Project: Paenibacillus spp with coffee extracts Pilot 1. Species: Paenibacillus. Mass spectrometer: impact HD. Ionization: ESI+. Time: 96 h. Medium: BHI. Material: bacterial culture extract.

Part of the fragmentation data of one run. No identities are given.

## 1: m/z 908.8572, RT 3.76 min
strong (>30%): 245.0956 340.1489 344.1694 583.3213
medium (5-30%): 155.0520 197.1016 199.0842 227.0803 230.0933 244.1091 247.1051 296.1834 298.1664 326.1575 342.1690 345.1706 360.1778 383.2186 427.2619 440.2414 453.2360 454.2312 455.2617 457.2696 472.2838 537.3013 555.3296 566.3267 584.3217 638.3481 653.3605 654.3704 748.4412 749.4267 766.4541 767.4489

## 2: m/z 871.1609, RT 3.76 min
strong (>30%): 245.0921 340.1507 344.1700 453.2366 583.3234 638.3536 653.3597
medium (5-30%): 116.0357 120.0463 169.1073 183.1214 197.1048 199.0856 201.1073 211.1224 217.1125 226.0969 227.0817 229.1334 230.0936 244.1094 296.1843 341.1556 342.1697 345.1723 358.1912 425.2459 455.2636 537.2916 545.7928 584.3304 592.3231 620.3468 635.3579 639.3622 834.4800

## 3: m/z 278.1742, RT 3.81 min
strong (>30%): 91.0147 105.0331 117.0351 155.0565 178.0516 179.0592 191.0611 203.0627 204.0694 205.0780 218.0873 233.1120
medium (5-30%): 84.0396 103.0171 115.0190 118.0395 129.0371 141.0388 190.0528 192.0666 193.0763 206.0816 217.0793 219.0906 234.1154 278.1737
weak (<5%): 153.0413 207.0930 216.0705 231.0967

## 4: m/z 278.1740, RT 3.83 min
strong (>30%): 91.0149 105.0329 117.0351 155.0564 178.0519 179.0594 191.0606 203.0624 204.0696 205.0779 218.0874 233.1120
medium (5-30%): 84.0397 103.0170 115.0190 129.0367 141.0388 180.0624 190.0527 192.0664 193.0758 206.0810 217.0792 219.0904 234.1155 278.1737
weak (<5%): 118.0391 128.0288 153.0404

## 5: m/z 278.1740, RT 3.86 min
strong (>30%): 91.0150 105.0330 117.0351 155.0564 178.0517 179.0596 191.0611 203.0625 204.0701 205.0779 218.0868 233.1117
medium (5-30%): 84.0399 103.0169 115.0192 129.0370 141.0392 153.0407 190.0526 192.0665 193.0763 206.0801 217.0786 219.0912 234.1154 278.1736
weak (<5%): 118.0393 180.0620 207.0939 231.0960

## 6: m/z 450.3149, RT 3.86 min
strong (>30%): 121.0673 135.0857 147.0868 149.1027 158.0528 159.0875 161.1043 175.1215 177.1007 201.1397 211.1241 215.1585 321.2448 339.2572 414.2906 415.2959
medium (5-30%): 81.0294 93.0305 107.0493 110.0356 123.0831 133.0691 137.0632 145.0706 151.0815 175.0882 187.1224 189.1019 189.1392 191.1190 203.1205 203.1574 225.1418 227.1622 239.1576 340.2625

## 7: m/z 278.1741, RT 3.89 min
strong (>30%): 91.0146 105.0331 117.0352 155.0568 178.0518 179.0590 191.0610 203.0623 204.0695 205.0777 218.0873 233.1120
medium (5-30%): 84.0405 98.9379 103.0173 115.0191 128.0297 129.0365 141.0394 153.0411 180.0632 190.0544 192.0670 193.0764 206.0813 217.0787 219.0901 231.0972 234.1158 278.1737
weak (<5%): 106.0355

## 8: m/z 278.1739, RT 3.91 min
strong (>30%): 91.0147 105.0332 117.0352 155.0556 178.0515 191.0607 203.0617 204.0698 205.0789 218.0870 233.1122
medium (5-30%): 84.0404 98.9385 103.0174 106.0365 115.0181 116.9514 118.0371 129.0371 130.0349 141.0382 153.0412 156.0624 179.0585 190.0526 192.0664 193.0750 206.0784 217.0795 219.0895 234.1174 278.1745
weak (<5%): 92.0170

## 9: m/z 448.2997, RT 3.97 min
strong (>30%): 337.2407 355.2523
medium (5-30%): 75.9964 93.0312 95.0472 107.0495 131.0529 133.0691 135.0480 135.0848 137.0639 147.0872 157.0721 159.0891 161.0680 161.1049 173.0683 173.1058 175.0861 175.1215 176.0883 199.1229 201.1017 201.1400 215.1216 215.1576 227.1223 229.1375 271.1890 319.2287 338.2432 356.2549 373.2617 430.2832
weak (<5%): 123.0478 187.1231

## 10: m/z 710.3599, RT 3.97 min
strong (>30%): 281.1157 309.1116
medium (5-30%): 86.0567 110.0357 115.0518 213.0495 214.0330 215.1159 225.0480 229.1351 282.1192 283.1147 310.1148 438.1618 439.1659 710.3593
weak (<5%): 102.0178 120.0454 273.1204 491.7745 513.2527 551.2437

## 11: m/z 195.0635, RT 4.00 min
strong (>30%): 138.0347
medium (5-30%): 83.0193 109.0036 110.0351 123.0093 139.0383 195.0637
weak (<5%): 69.0006

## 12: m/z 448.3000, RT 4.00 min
strong (>30%): 337.2401 355.2523
medium (5-30%): 95.0477 109.0646 110.0350 119.0496 123.0481 129.0692 135.0496 137.0629 147.0861 149.1024 157.0730 159.0881 161.0670 161.1039 173.0708 175.0852 177.1019 187.1220 201.1038 215.1189 215.1563 227.1224 229.1370 309.2445 319.2288 356.2552 373.2613 430.2864
weak (<5%): 109.0292 133.0689 199.1257 201.1408 225.1425 338.2426

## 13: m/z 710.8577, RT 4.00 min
strong (>30%): 281.1158 309.1118
medium (5-30%): 86.0564 102.0165 214.0311 282.1183 283.1132 310.1182 438.1644 470.2765 710.8542
weak (<5%): 110.0338 129.0715 211.1198 439.1660 491.7707 701.8443 702.8373

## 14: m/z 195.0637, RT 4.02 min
strong (>30%): 138.0349
medium (5-30%): 83.0191 109.0035 110.0354 123.0086 139.0379 195.0633

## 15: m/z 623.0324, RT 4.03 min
strong (>30%): 477.9843 540.0032 558.0149 623.0313
medium (5-30%): 289.9284 331.9413 351.9492 353.9462 393.9618 413.9693 415.9642 455.9816 457.9781 475.9882 541.0057
weak (<5%): 269.9205 395.9592 478.9800

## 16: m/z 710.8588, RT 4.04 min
strong (>30%): 281.1166 309.1136
medium (5-30%): 86.0555 102.0174 110.0368 120.0464 129.0701 229.1389 233.1451 282.1190 300.1051 310.1169 341.1689 355.2532 431.2696 438.1633 465.2426 483.7592 492.2681 513.2430 710.8527
weak (<5%): 197.1066 213.0492 214.0307 367.1238 445.2006 622.0308 702.3485 708.3829

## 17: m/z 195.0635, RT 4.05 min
strong (>30%): 138.0347
medium (5-30%): 83.0191 110.0352 123.0089 139.0378 195.0633
weak (<5%): 109.0034

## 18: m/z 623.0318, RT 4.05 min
strong (>30%): 477.9845 540.0037 623.0311
medium (5-30%): 289.9275 331.9413 351.9492 393.9615 413.9690 415.9645 455.9815 457.9765 475.9880 541.0061 558.0121
weak (<5%): 269.9198 287.9323 290.9126 291.9230 333.9376 353.9440 373.9562 395.9605 478.9850

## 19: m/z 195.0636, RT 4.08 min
strong (>30%): 110.0355 138.0347
medium (5-30%): 83.0193 109.0040 123.0090 139.0368 195.0635

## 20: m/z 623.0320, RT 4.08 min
strong (>30%): 477.9850 540.0034 558.0137 623.0309
medium (5-30%): 289.9281 331.9410 351.9485 353.9450 373.9554 393.9623 413.9692 415.9648 455.9826 457.9791 475.9892 541.0061
weak (<5%): 125.9581 269.9200 290.9125 291.9233 329.9475 395.9585

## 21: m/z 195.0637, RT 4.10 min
strong (>30%): 138.0346
medium (5-30%): 83.0195 109.0040 110.0355 123.0092 139.0359 195.0639

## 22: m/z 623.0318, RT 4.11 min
strong (>30%): 477.9849 540.0039 623.0314
medium (5-30%): 269.9217 289.9293 331.9425 351.9493 393.9622 413.9695 415.9659 455.9823 457.9782 475.9898 541.0055 558.0145
weak (<5%): 287.9322 291.9239 333.9377 353.9436 395.9561

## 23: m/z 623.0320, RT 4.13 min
strong (>30%): 477.9847 540.0042 558.0145 623.0316
medium (5-30%): 269.9200 289.9280 311.9336 329.9449 331.9416 351.9482 393.9614 395.9578 413.9691 415.9648 455.9814 457.9769 475.9895 541.0070
weak (<5%): 125.9578 245.9174 287.9323 290.9120 291.9248 333.9360 353.9439 373.9556 391.9651 478.9808 559.0139

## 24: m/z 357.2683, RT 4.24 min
strong (>30%): 81.0287 93.0307 95.0475 105.0329 107.0489 109.0650 119.0511 121.0670 133.0692 135.0850 145.0701 147.0870 149.1030 161.1046 163.1194 175.1216 187.1225 201.1389 215.1581 292.9706 357.2683
medium (5-30%): 79.0130 91.0152 98.9378 159.0884 173.1045 177.0997 181.0947 185.1065 189.1396 195.1142 203.1190 221.1332 256.9495 274.9575 275.1832

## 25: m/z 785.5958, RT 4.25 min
strong (>30%): 357.2689
medium (5-30%): 161.1049 175.1220 189.1409 275.1830 339.2559 358.2710
weak (<5%): 221.1345 449.2491

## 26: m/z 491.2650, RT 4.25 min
strong (>30%): 431.2390 449.2503
medium (5-30%): 70.0223 86.0554 195.0600 413.2266 432.2451 433.2486 450.2547
weak (<5%): 395.2157 429.2006

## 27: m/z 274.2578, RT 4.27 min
strong (>30%): 274.2567
medium (5-30%): 70.0229 88.0356 91.0151 98.9364 102.0519 105.0320 106.0485 191.0611 195.0659 230.2299 256.2444 257.2478
weak (<5%): 212.2148 218.0893 231.2301

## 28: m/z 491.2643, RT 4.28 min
strong (>30%): 431.2394 449.2491 450.2509
medium (5-30%): 155.0527 395.2098 413.2248 414.2374 432.2376 467.2564

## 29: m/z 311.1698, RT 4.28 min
strong (>30%): 209.0946
medium (5-30%): 98.9379 111.0076 153.0253 181.0971 191.0819 210.0994 237.0938
weak (<5%): 116.9536

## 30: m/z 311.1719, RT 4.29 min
strong (>30%): 153.0251 209.0946
medium (5-30%): 98.9370 111.0091 116.9545 135.0130 155.0535 163.0850 181.0976 191.0814 210.0992 237.0936
weak (<5%): 193.0612
